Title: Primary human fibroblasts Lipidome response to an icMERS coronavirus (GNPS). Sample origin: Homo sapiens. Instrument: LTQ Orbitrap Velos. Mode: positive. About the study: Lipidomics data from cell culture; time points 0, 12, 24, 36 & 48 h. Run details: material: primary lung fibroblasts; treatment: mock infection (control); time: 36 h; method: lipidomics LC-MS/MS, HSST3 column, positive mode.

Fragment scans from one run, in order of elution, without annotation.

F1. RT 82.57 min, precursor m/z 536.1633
strong (>30%): 299.0614 281.0508 415.0360 149.0447
medium (5-30%): 476.8695 359.0283 167.0553 344.9758 503.1069 223.0632 221.0839 341.0176 417.8569 239.0945

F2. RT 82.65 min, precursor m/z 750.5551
strong (>30%): 732.7228 364.2383 390.4116 626.7905
medium (5-30%): 387.4055 690.8041 733.9861 392.3180 715.7101 665.7185 692.5068 618.7928 691.6747 386.7486 690.0770 609.6219 631.6837 714.8062 646.9701 365.2191 666.3646 624.5281 662.6909 563.1475 688.4724 184.0943 680.8026 550.7198 706.6460 604.5378
weak (<5%): 663.6688 185.0119 742.2345 633.1758 671.7427 686.8491

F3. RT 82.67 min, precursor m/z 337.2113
strong (>30%): 319.3544
medium (5-30%): 277.0981 279.2411 320.3325 263.2780 179.1363 161.1108 252.1415
weak (<5%): 193.1539 165.0645 281.2651 295.2536 185.1967 291.3286 183.2094 271.3416 123.1515 293.3142 209.1476 309.8244 177.2047 211.1300 249.2761 265.2686

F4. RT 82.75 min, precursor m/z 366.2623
strong (>30%): 348.2915 349.2798
medium (5-30%): 306.2585 307.2856 305.2188 279.3115 338.2753 324.3028 309.1722 222.2565 323.2549 239.2057 349.9893 254.2618 264.3056 322.1823 268.2720 239.9472 321.3406 265.2001
weak (<5%): 285.2776 123.0945 223.1551 308.1861 118.1378 231.0505 205.0243 303.0591 253.0537 113.0889 337.3615 194.7892 220.7933 277.1319 292.1885

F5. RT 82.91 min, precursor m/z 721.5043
strong (>30%): 703.7150 704.7003 595.4432 184.1008 661.4268 702.9746 663.5380 685.5471
medium (5-30%): 597.6042 451.2465 677.6354 686.5544 645.4813 580.6606 636.3134 649.4995 662.7966 647.7633 659.6499 647.1570 632.5529 605.4954 533.3180 634.6168 617.6466 688.7739 623.1526 665.5540 687.6133 409.2741 535.5243 679.7689 486.2572 469.3321 691.5327 387.2020

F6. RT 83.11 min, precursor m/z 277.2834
strong (>30%): 146.1347
medium (5-30%): 132.1133 259.2515
weak (<5%): 203.2218 235.1867 260.2170 221.2175 217.1814 146.8498

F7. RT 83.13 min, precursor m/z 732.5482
strong (>30%): 184.0294 714.8041 715.6538
medium (5-30%): 591.6886 672.6426 713.9100 547.3342 647.3075 686.8623
weak (<5%): 697.8381 671.7631 673.7616 670.6514 615.5657 674.6307 677.1406 413.1501 644.7352 623.9186 702.9283

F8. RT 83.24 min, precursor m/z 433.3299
strong (>30%): 98.9841 210.9496
medium (5-30%): 208.9527 320.9190 322.9158
weak (<5%): 212.9460

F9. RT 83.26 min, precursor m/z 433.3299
strong (>30%): 320.9530 322.9662 289.1542
medium (5-30%): 275.0413 415.3605 141.0395 127.0798 318.9669 321.9419 210.9647 416.4957 293.2216 149.0157 324.0545 208.9296 98.9561 397.4392 345.1703 307.2645
weak (<5%): 153.9053 319.9158

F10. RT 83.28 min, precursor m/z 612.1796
strong (>30%): 357.0668 355.0693 285.0091 287.0063 149.0446 221.0838 356.0700
medium (5-30%): 299.0611 239.0945 402.9818 301.0586 286.0089 223.0799 281.0512 300.0612 420.9911 417.0337 167.0554 593.6669 283.0484 241.0911 346.9733 240.0950 222.0842 282.0512 266.9980 151.0412 354.3986 297.3335 353.3968
weak (<5%): 283.2630 150.0433 298.3376 419.9969 400.9823 416.0340

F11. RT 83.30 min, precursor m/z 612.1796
strong (>30%): 357.1147 355.1058 356.1068
medium (5-30%): 579.2084 594.6696 595.4813 593.7251 373.1673 283.1781
weak (<5%): 281.0537 221.1359 371.1776

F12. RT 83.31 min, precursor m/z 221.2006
strong (>30%): 221.2009
weak (<5%): 160.9265 179.1062 165.0545 193.1221

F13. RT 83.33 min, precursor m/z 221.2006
strong (>30%): 203.1923
medium (5-30%): 165.0969 163.1523 161.1730 109.1089 204.0982 179.1864 137.1592 123.0873 153.1574 133.1746 146.9953 164.0684
weak (<5%): 136.0465 151.1062 162.0164 99.1080

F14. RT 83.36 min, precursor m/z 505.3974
strong (>30%): 487.4801 497.1186
medium (5-30%): 283.1960 488.5454 447.3410 417.3083 445.4659 469.4860 459.5427 377.4051 431.5102 419.4619 393.2879 448.3044 281.1437 449.2144 429.4407 343.2996 379.0259 203.1207 463.2971 401.7317 461.5644 151.0417 282.1862 323.3231 405.3393
weak (<5%): 430.7881 319.3649 221.2174 371.4227 288.9027 341.2754 428.3318 473.5158 137.1534

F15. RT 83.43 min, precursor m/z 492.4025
strong (>30%): 474.3891 475.4511 447.5034
medium (5-30%): 432.4352 434.3466 483.5358 446.5154 325.2759 484.4268 429.3218 433.2797 407.3275 380.4228 456.4527 375.8616 394.2878 464.3205 405.1623 234.1871 450.5090 404.2135 345.8758 476.2020 343.0909 392.2865
weak (<5%): 431.4975 448.3380 451.2919 435.4317 349.3050 416.6678 195.1827 359.2901 281.3188 490.3293 351.3067

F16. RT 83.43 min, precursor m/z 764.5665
strong (>30%): 184.0731 102.1277
medium (5-30%): 185.0767 186.0778 623.5001 591.6390 743.4963 152.9466 250.9226 733.3682 573.3194 641.7958 190.1138
weak (<5%): 210.2597 403.2525

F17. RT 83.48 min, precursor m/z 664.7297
strong (>30%): 608.4877
medium (5-30%): 646.8450 647.8268 607.6013 552.4104
weak (<5%): 629.7001 551.4968

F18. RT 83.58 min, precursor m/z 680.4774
strong (>30%): 662.6724 663.6021 661.8954 624.4730
medium (5-30%): 595.2693 644.7802 593.6048 622.6132 603.3909 620.5714 623.5535 617.7245 324.3575 621.5568 367.2468 592.4391 551.4560 521.1436 646.6018 627.6274 578.6497 634.5246 531.6438 530.4182 496.4703 519.5307 548.4331 568.5560
weak (<5%): 343.2460 552.5422 441.4239 625.3174 294.2609 549.5748 297.9698 323.3088

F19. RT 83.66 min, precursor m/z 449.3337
strong (>30%): 431.4986 290.2271 291.2095 142.1099 141.1104
medium (5-30%): 289.2524 389.2715 413.4668 433.1694 432.4980 407.4082 361.2776 308.3665 405.2845
weak (<5%): 295.2932 403.4121 375.4026 329.2829 367.2930 349.0679 139.1461 365.1590 267.2671 151.1198 421.4219 379.3440 276.0622 137.1616 293.2088 337.1937

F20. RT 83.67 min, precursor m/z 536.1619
strong (>30%): 299.0614 415.0359 281.0508 149.0446
medium (5-30%): 476.8693 359.0279 503.1062 167.0551 344.9760 221.0837 223.0631 341.0172 417.8567 239.0945
weak (<5%): 320.9191 297.0825

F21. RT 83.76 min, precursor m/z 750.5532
strong (>30%): 732.6313 364.2901 626.7379 390.4159
medium (5-30%): 387.2170 609.7793 733.5541 665.4995 690.5309 692.5635 714.6991 184.1002 611.6753 663.5615 361.3499 707.9021 587.2993 652.6108 675.6545 649.0935 659.6523 324.2941
weak (<5%): 334.6590 693.4446 687.9906 356.3803 627.6255 528.4230 365.4027 359.3677 575.8226 578.4474 366.3358 650.6226 392.3626 401.3454

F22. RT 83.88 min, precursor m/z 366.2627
strong (>30%): 348.4228 349.2591
medium (5-30%): 306.3386 308.3407 279.2559 254.2964 307.3159 321.2682 310.3628 292.3337 238.2067 282.1778 239.1521 324.2991
weak (<5%): 262.0698 350.1264 207.1985 193.1853 184.2085 180.2085 250.2787 204.1827 281.3084 334.1983 241.0396 309.2436 194.0364

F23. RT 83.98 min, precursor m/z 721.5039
strong (>30%): 184.0730
medium (5-30%): 185.0763
weak (<5%): 595.3451 106.8889 309.2704 592.4404 269.8688 623.9984 655.6600 608.8425 396.4499

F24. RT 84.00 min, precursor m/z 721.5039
strong (>30%): 703.7616 661.6566 702.8787 184.0883 704.7722
medium (5-30%): 595.3678 597.7173 686.6908 663.5531 660.7837 580.5607 535.8018 589.8646 658.7028 705.5759 645.5017 665.4469 664.4305 636.4102 662.5150 367.1455 356.2583 675.7887 475.4626 648.6714 587.5719 678.8287 323.2434 647.5299 621.3741 616.8647 427.7968 627.5161 533.4803 713.5343 371.1334

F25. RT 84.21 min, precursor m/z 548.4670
strong (>30%): 133.0856 106.8927 490.3361 338.9956 306.0616 109.1013 206.9996 228.9517 151.1862 199.7977 474.3145

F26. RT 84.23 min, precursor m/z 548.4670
strong (>30%): 531.5381 530.5867 475.4242
medium (5-30%): 488.3719 490.3669 489.4354 491.4820 529.9351 512.4172 513.4774 502.5103 463.3848 461.3838 540.3319 362.2871 464.3524 419.3492 503.4415 401.3344 399.2733 305.2479 518.5493 379.1924 493.3902 418.1966 420.4786 478.6909 476.4619 377.2815 452.4802
weak (<5%): 472.4024 394.1844 458.4524 436.2194 471.3255 380.2314

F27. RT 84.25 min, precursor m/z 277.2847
strong (>30%): 146.1624 132.1174
medium (5-30%): 259.2446
weak (<5%): 260.2014 221.1464 203.2028

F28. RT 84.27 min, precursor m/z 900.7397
strong (>30%): 184.0139 882.9213 883.9180
medium (5-30%): 840.8779 603.7015 601.6129 865.2283 841.7985 842.7878 815.3610 839.2883 866.0106 782.7865 854.0422 504.5144 553.4347 682.6554 492.4062 715.8774 857.8593 826.9454 626.0999 882.1312 859.8396
weak (<5%): 353.2288 855.9653 756.9476 816.1527 435.4604 752.6409 627.7891 836.9181 847.8745 813.8467 635.1753 599.6130

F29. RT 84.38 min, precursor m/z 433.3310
strong (>30%): 98.9841 210.9495
medium (5-30%): 208.9526 320.9187
weak (<5%): 212.9465 322.9156 433.3283

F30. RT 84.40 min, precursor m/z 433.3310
strong (>30%): 320.9663 322.9153 289.1528
medium (5-30%): 275.1520 415.4106 318.9800 416.4128 141.1286 211.0108 321.9594 208.9668 85.1103 323.8073 99.0945 293.2373 345.2142 149.0910
weak (<5%): 377.4454 375.3924 307.2441

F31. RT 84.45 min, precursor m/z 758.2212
strong (>30%): 184.0731 299.0614
medium (5-30%): 281.0509 415.0361 359.0282 355.0693 149.0446 429.0877 221.0839 341.0177 225.0426 239.0947
weak (<5%): 503.1068 167.0550

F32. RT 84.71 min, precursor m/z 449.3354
strong (>30%): 291.2555 290.2446 309.2679 141.0804 432.3914 433.1794 142.1391 289.3497 389.4468 308.3675
medium (5-30%): 393.3739 413.4183 391.3452 85.1040 369.4373 295.2253 405.2974 100.0839 335.3575 403.6737 406.3805 365.3416 366.9694 371.4009 322.2202 363.3257 149.0040 408.2755 361.4409 387.4268 179.1764 307.3734 277.1597 251.2479 271.2705 415.3215

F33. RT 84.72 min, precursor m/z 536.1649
strong (>30%): 299.0613 281.0508 415.0358 149.0446
medium (5-30%): 476.8696 359.0279 503.1062 167.0552 344.9757 223.0632 221.0838 341.0175 417.8562 239.0944

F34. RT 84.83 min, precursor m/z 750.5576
strong (>30%): 732.7545 626.6809 364.3604 387.3334 390.3830 733.8073
medium (5-30%): 691.0540 665.2723 707.6931 674.6602 692.6411 538.4736 517.6228 731.7051 712.2216 652.8301 661.1570 361.3872 656.9767 715.9320 498.4385 714.5990 706.6951 357.2046 705.3281 632.5372 184.1827 422.5175 567.7100 690.0712 494.2038 359.3301 496.4420 466.7296 520.5131 346.2420

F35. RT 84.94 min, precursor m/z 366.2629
strong (>30%): 348.3024 308.2895
medium (5-30%): 349.3170 305.7581 239.1647 330.3773 267.2723 307.3182 279.2069 309.1989 324.3077 264.1985 282.1228 194.1937 217.1021 191.2455 196.1744 252.1430 347.1370 310.8224 244.0591 331.3070
weak (<5%): 302.3603 278.1358 236.0640 335.2889 292.1203 247.9602 313.2124 296.2297 179.2097 255.2220 292.8520

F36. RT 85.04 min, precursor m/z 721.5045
strong (>30%): 703.6459 704.7115 595.4222 663.6805 661.5175 702.8444 597.6519
medium (5-30%): 184.1005 675.7937 686.9277 547.5908 636.4223 647.5645 658.5885 633.6106 662.7815 623.8118 493.4239 660.6433 239.2308 352.2573 533.4644 705.7527 580.2777 685.5386 347.3822 634.6711 627.4114 511.4843 546.5267 645.4049 673.7472 185.1554 441.3539 389.4128 677.8623

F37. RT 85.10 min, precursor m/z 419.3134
strong (>30%): 275.1201 401.4108 127.1105 293.1811
medium (5-30%): 149.1198 402.2996 359.2868 345.2953 141.1316 361.4000 307.3317
weak (<5%): 349.3716 360.4006 362.2358 113.1440 377.7555 140.1742 261.0873 343.1738

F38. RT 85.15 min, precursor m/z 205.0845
strong (>30%): 205.0855 106.8937 98.0838 135.1163 162.9628

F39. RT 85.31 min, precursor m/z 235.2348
strong (>30%): 118.1225
medium (5-30%): 179.1065
weak (<5%): 217.1947

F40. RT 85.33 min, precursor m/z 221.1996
strong (>30%): 221.2008
weak (<5%): 160.9264 179.1060 165.0546 175.1115 193.1219
